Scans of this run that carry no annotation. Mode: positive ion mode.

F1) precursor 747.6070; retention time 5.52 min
- dominant, >60%: 747.599
- major, 25-60%: 689.548 184.073 689.571
- minor, 5-25%: 729.563

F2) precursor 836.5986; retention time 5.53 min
- dominant, >60%: 778.539
- major, 25-60%: 818.579 429.367 165.089
- minor, 5-25%: 184.073 754.526 776.507

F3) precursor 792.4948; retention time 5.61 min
- dominant, >60%: 733.408 184.074
- major, 25-60%: 733.542

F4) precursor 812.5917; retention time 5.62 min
- dominant, >60%: 754.538
- major, 25-60%: 812.596
- minor, 5-25%: 184.075 752.505 752.533 794.596
- trace, <5%: 794.615 753.491

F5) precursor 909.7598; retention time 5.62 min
- dominant, >60%: 519.487
- minor, 5-25%: 909.765
- trace, <5%: 833.593 380.345

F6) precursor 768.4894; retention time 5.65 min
- dominant, >60%: 768.490
- minor, 5-25%: 709.404 184.074
- trace, <5%: 750.540 709.439

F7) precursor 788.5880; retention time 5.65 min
- dominant, >60%: 730.536
- minor, 5-25%: 184.072 788.580

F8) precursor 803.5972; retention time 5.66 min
- dominant, >60%: 413.267 744.462 620.469
- minor, 5-25%: 743.454 598.497 619.456 503.291 743.478 619.473
- trace, <5%: 146.983

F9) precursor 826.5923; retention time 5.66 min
- dominant, >60%: 767.467 808.591
- major, 25-60%: 643.461
- minor, 5-25%: 184.072 808.615
- trace, <5%: 643.500 146.975 146.988

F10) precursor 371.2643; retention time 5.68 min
- dominant, >60%: 371.268
- major, 25-60%: 362.265
- minor, 5-25%: 181.132 162.948 59.063
- trace, <5%: 59.069

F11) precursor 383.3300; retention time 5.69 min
- dominant, >60%: 383.329
- minor, 5-25%: 322.987
- trace, <5%: 154.933 81.074 296.956 105.069

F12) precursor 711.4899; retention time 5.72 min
- dominant, >60%: 711.484
- minor, 5-25%: 652.481 59.063

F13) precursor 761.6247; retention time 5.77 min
- dominant, >60%: 703.572
- major, 25-60%: 184.074
- minor, 5-25%: 761.620
- trace, <5%: 685.562

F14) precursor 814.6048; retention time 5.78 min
- dominant, >60%: 756.553
- major, 25-60%: 814.600
- minor, 5-25%: 184.072
- trace, <5%: 755.452

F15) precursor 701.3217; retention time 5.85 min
- dominant, >60%: 184.074

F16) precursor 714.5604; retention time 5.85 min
- dominant, >60%: 573.485
- major, 25-60%: 703.571
- minor, 5-25%: 184.073 666.480 542.483

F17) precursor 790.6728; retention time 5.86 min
- dominant, >60%: 184.074 703.573 649.500
- major, 25-60%: 731.459 607.463 783.566
- minor, 5-25%: 756.547 781.550 778.541 782.541 369.352 780.572 732.555 782.579

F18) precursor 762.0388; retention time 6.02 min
- dominant, >60%: 762.046
- minor, 5-25%: 184.073 703.587 678.457 719.467 186.074 599.512
- trace, <5%: 573.488 546.519 502.319 621.489 185.090 703.550 599.521

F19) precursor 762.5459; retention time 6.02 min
- dominant, >60%: 621.487 719.460
- major, 25-60%: 599.504
- minor, 5-25%: 164.006 579.502 639.513 184.073 120.972 478.338 704.569 573.496 447.236 703.451 703.496

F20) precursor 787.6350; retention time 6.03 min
- dominant, >60%: 184.074
- major, 25-60%: 729.587 787.637 727.560 728.457 728.491 729.560 754.544 729.617
- minor, 5-25%: 708.446 646.487 478.321 186.078 550.333

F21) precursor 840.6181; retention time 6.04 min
- dominant, >60%: 782.567
- minor, 5-25%: 840.622 184.072

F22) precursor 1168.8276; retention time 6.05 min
- dominant, >60%: 1168.819
- major, 25-60%: 727.561 751.569
- minor, 5-25%: 828.545 829.556 752.567 804.537 804.573 728.552 751.604 745.463
- trace, <5%: 745.492 544.501

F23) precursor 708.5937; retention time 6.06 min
- dominant, >60%: 708.584
- major, 25-60%: 184.074
- minor, 5-25%: 185.076 186.079

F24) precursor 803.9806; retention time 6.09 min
- dominant, >60%: 783.570 184.072 782.563 621.485
- major, 25-60%: 745.479 745.533 784.581
- minor, 5-25%: 185.071 413.266 783.544 503.298 162.940 413.240 786.603

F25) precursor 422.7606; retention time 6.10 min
- dominant, >60%: 367.195
- minor, 5-25%: 367.214 124.998
- trace, <5%: 88.110

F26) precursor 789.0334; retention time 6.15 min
- dominant, >60%: 789.039 184.075
- major, 25-60%: 599.492
- minor, 5-25%: 730.584 729.505 478.324 786.071 729.461 605.505 729.478 186.075

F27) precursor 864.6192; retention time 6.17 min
- dominant, >60%: 806.565
- major, 25-60%: 864.623
- minor, 5-25%: 184.074

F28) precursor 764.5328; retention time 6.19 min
- dominant, >60%: 764.531 623.503 579.534
- trace, <5%: 184.074

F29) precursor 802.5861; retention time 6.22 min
- dominant, >60%: 802.594
- minor, 5-25%: 184.075 782.536
- trace, <5%: 527.333 478.317 478.343 673.923 674.403 526.345 343.188 782.577

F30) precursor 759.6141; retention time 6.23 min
- dominant, >60%: 184.073
- major, 25-60%: 185.076
- minor, 5-25%: 125.001
- trace, <5%: 757.147

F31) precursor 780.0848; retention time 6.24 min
- dominant, >60%: 721.477 758.566
- major, 25-60%: 597.481 184.072 759.564 759.584
- minor, 5-25%: 575.506 760.565 760.588 146.984

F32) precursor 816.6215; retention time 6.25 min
- dominant, >60%: 758.566
- minor, 5-25%: 184.073

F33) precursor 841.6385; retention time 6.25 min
- dominant, >60%: 758.565
- minor, 5-25%: 783.555 184.071 783.585
- trace, <5%: 782.548

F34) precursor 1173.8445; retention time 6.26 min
- dominant, >60%: 1173.833 758.572
- major, 25-60%: 780.537 783.567 759.580 831.558 184.073 808.581
- minor, 5-25%: 808.604 806.545 781.584 758.541 782.556 780.562

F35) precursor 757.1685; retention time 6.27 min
- dominant, >60%: 184.073
- trace, <5%: 185.076 124.998

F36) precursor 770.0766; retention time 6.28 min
- dominant, >60%: 580.538
- major, 25-60%: 758.571 759.572
- minor, 5-25%: 184.072 581.536 579.534 502.331 721.478 753.558 598.485 597.487
- trace, <5%: 722.471 752.543 478.335

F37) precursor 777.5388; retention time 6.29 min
- dominant, >60%: 777.540
- minor, 5-25%: 502.331 478.321 478.255 649.413
- trace, <5%: 664.263 575.511 758.554 319.191 184.066 478.351 521.303 479.330 737.477

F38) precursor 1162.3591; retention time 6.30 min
- dominant, >60%: 758.566
- major, 25-60%: 808.588
- minor, 5-25%: 781.540 759.567 184.073 781.562 806.563 780.537 759.585 760.545 783.567 808.546 782.555 780.569

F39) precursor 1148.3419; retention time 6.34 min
- dominant, >60%: 758.567 780.549
- major, 25-60%: 1148.330
- minor, 5-25%: 597.483 721.480 184.076 781.548 759.570
- trace, <5%: 1020.221

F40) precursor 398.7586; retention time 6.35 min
- dominant, >60%: 319.193
- trace, <5%: 95.085

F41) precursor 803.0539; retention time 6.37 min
- dominant, >60%: 803.046
- minor, 5-25%: 184.072 502.312 504.338 478.327
- trace, <5%: 443.250

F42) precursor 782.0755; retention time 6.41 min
- dominant, >60%: 184.073
- minor, 5-25%: 722.476 598.481 780.551
- trace, <5%: 780.066

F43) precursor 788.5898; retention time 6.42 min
- dominant, >60%: 788.595
- minor, 5-25%: 184.073
- trace, <5%: 185.077 186.077 784.579 647.493 745.483 603.538 729.480 187.080

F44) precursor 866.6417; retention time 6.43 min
- dominant, >60%: 808.585
- minor, 5-25%: 184.074

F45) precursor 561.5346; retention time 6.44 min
- dominant, >60%: 561.530
- minor, 5-25%: 488.451
- trace, <5%: 123.116

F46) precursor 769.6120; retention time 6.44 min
- dominant, >60%: 184.074 628.525
- major, 25-60%: 627.524
- minor, 5-25%: 580.533 710.475 626.523 731.581 731.620 124.997 758.582 626.485
- trace, <5%: 626.548 185.081

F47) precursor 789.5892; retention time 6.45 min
- dominant, >60%: 789.599
- minor, 5-25%: 184.072 186.077 185.080

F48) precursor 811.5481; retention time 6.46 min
- dominant, >60%: 184.073
- major, 25-60%: 185.076
- minor, 5-25%: 186.076

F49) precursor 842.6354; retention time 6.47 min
- dominant, >60%: 784.583
- minor, 5-25%: 842.632 184.074

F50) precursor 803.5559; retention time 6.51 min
- dominant, >60%: 803.550
- minor, 5-25%: 478.323 528.338
- trace, <5%: 184.077 785.556 763.456 745.597 601.524 502.336 185.077

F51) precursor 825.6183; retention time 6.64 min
- dominant, >60%: 825.614
- minor, 5-25%: 767.576 184.073 766.569
- trace, <5%: 765.480 794.585 742.589 186.079 766.466 724.525 185.079 764.486 763.473

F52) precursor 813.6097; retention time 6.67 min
- dominant, >60%: 813.608
- minor, 5-25%: 184.074 185.077
- trace, <5%: 186.078 187.081

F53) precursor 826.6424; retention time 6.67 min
- dominant, >60%: 768.581
- major, 25-60%: 826.642
- minor, 5-25%: 184.076 768.638 743.571

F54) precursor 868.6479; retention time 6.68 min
- dominant, >60%: 810.596
- minor, 5-25%: 868.657 184.073

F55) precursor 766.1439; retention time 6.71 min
- dominant, >60%: 184.073
- major, 25-60%: 580.534 625.508
- minor, 5-25%: 707.499 185.074 760.574 186.074 577.509 124.999 760.616
- trace, <5%: 581.534

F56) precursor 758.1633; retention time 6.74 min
- dominant, >60%: 184.072
- trace, <5%: 185.076 125.002

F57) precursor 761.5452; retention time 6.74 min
- dominant, >60%: 184.073
- minor, 5-25%: 185.076
- trace, <5%: 125.000 759.159

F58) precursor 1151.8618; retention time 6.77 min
- dominant, >60%: 782.561 760.580
- major, 25-60%: 761.585 783.567 1151.856
- minor, 5-25%: 184.073 723.518 784.548 478.334 724.509
- trace, <5%: 783.595 772.075 760.617

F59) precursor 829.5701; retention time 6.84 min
- dominant, >60%: 829.564 184.073
- minor, 5-25%: 526.331 687.441 789.475 771.603 185.078 688.262 506.365
- trace, <5%: 343.184

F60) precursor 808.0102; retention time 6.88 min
- dominant, >60%: 786.598 184.073 787.587
- major, 25-60%: 787.608 788.610
- minor, 5-25%: 652.537 625.507 185.081 125.000 786.564 749.490 749.521

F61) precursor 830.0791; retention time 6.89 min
- dominant, >60%: 184.075

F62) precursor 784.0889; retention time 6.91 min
- dominant, >60%: 184.073
- minor, 5-25%: 185.076
- trace, <5%: 124.999

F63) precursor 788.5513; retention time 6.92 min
- dominant, >60%: 184.074
- major, 25-60%: 185.077
- minor, 5-25%: 186.079
- trace, <5%: 125.001

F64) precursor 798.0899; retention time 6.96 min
- dominant, >60%: 184.073
- major, 25-60%: 786.594 787.600
- minor, 5-25%: 749.501 798.090 185.077 625.508 750.501 626.510 125.001 603.527

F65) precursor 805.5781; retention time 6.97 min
- dominant, >60%: 805.572
- minor, 5-25%: 502.327 746.487 506.365
- trace, <5%: 603.517 718.566 184.073 506.340 443.264 765.466 603.534 745.480 663.433 622.475

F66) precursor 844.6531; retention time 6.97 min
- dominant, >60%: 786.596
- minor, 5-25%: 844.648 184.074

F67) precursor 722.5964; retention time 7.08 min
- dominant, >60%: 722.597
- minor, 5-25%: 184.073 185.077 581.541
- trace, <5%: 186.067 125.001 126.004 186.088

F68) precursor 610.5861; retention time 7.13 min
- dominant, >60%: 610.587
- minor, 5-25%: 575.493 59.063
- trace, <5%: 534.521 338.279 264.276 339.278 312.256 311.254 313.261

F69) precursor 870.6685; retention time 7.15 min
- dominant, >60%: 812.613
- minor, 5-25%: 870.663 184.073

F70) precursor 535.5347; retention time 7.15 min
- dominant, >60%: 535.529
- major, 25-60%: 264.267 265.271
- minor, 5-25%: 517.513
- trace, <5%: 283.276 253.263 252.265 282.283

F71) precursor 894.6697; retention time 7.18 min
- dominant, >60%: 836.618
- minor, 5-25%: 894.679 184.073 795.615 794.587

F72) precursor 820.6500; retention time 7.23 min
- dominant, >60%: 762.599
- major, 25-60%: 184.073

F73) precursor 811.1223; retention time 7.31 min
- dominant, >60%: 184.073
- minor, 5-25%: 751.518 627.534 793.658 605.540

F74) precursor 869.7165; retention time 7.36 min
- dominant, >60%: 811.664
- major, 25-60%: 811.604
- minor, 5-25%: 184.073 869.714
- trace, <5%: 810.565

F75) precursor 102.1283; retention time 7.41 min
- dominant, >60%: 102.130
- minor, 5-25%: 60.085 60.048
- trace, <5%: 58.069

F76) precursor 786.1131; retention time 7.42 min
- dominant, >60%: 184.073
- trace, <5%: 125.003

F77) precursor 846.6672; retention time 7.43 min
- dominant, >60%: 788.615
- minor, 5-25%: 184.073

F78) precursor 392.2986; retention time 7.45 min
- dominant, >60%: 149.024
- major, 25-60%: 150.026
- minor, 5-25%: 167.034 168.036 280.159 271.940

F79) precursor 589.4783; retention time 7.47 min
- dominant, >60%: 589.475
- minor, 5-25%: 589.550 589.582
- trace, <5%: 589.414

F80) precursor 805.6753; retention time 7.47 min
- dominant, >60%: 805.674
- minor, 5-25%: 184.073 746.577 622.488 747.605
- trace, <5%: 622.613 415.272 745.521 414.266 789.599 413.286 413.278 746.502 622.469

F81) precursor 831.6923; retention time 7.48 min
- dominant, >60%: 831.693
- minor, 5-25%: 184.073 773.654
- trace, <5%: 813.681

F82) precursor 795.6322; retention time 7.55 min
- dominant, >60%: 795.627
- minor, 5-25%: 736.559 612.565
- trace, <5%: 184.069

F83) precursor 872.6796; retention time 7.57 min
- dominant, >60%: 814.629
- minor, 5-25%: 184.073
- trace, <5%: 813.571

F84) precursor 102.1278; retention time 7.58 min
- dominant, >60%: 102.130
- minor, 5-25%: 60.048 60.084

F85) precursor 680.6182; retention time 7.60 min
- dominant, >60%: 663.453
- major, 25-60%: 607.391 551.328
- minor, 5-25%: 495.266 439.203

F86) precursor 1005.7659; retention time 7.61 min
- dominant, >60%: 615.492
- major, 25-60%: 413.267
- minor, 5-25%: 1005.758

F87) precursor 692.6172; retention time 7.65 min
- dominant, >60%: 692.613
- major, 25-60%: 632.463
- minor, 5-25%: 100.112 319.195
- trace, <5%: 320.193

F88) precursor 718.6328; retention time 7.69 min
- dominant, >60%: 718.633
- major, 25-60%: 100.113
- minor, 5-25%: 184.074 658.483 319.184
- trace, <5%: 83.087

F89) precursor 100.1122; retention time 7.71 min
- dominant, >60%: 55.057 100.115
- major, 25-60%: 83.087
- minor, 5-25%: 53.044

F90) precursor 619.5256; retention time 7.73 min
- dominant, >60%: 619.523 601.516
- minor, 5-25%: 527.481 601.536
- trace, <5%: 583.528

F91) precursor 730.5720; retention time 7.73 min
- dominant, >60%: 730.563 339.289 392.288
- major, 25-60%: 589.556
- minor, 5-25%: 462.279

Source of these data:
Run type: pooled QC
Method: positive mode
Project: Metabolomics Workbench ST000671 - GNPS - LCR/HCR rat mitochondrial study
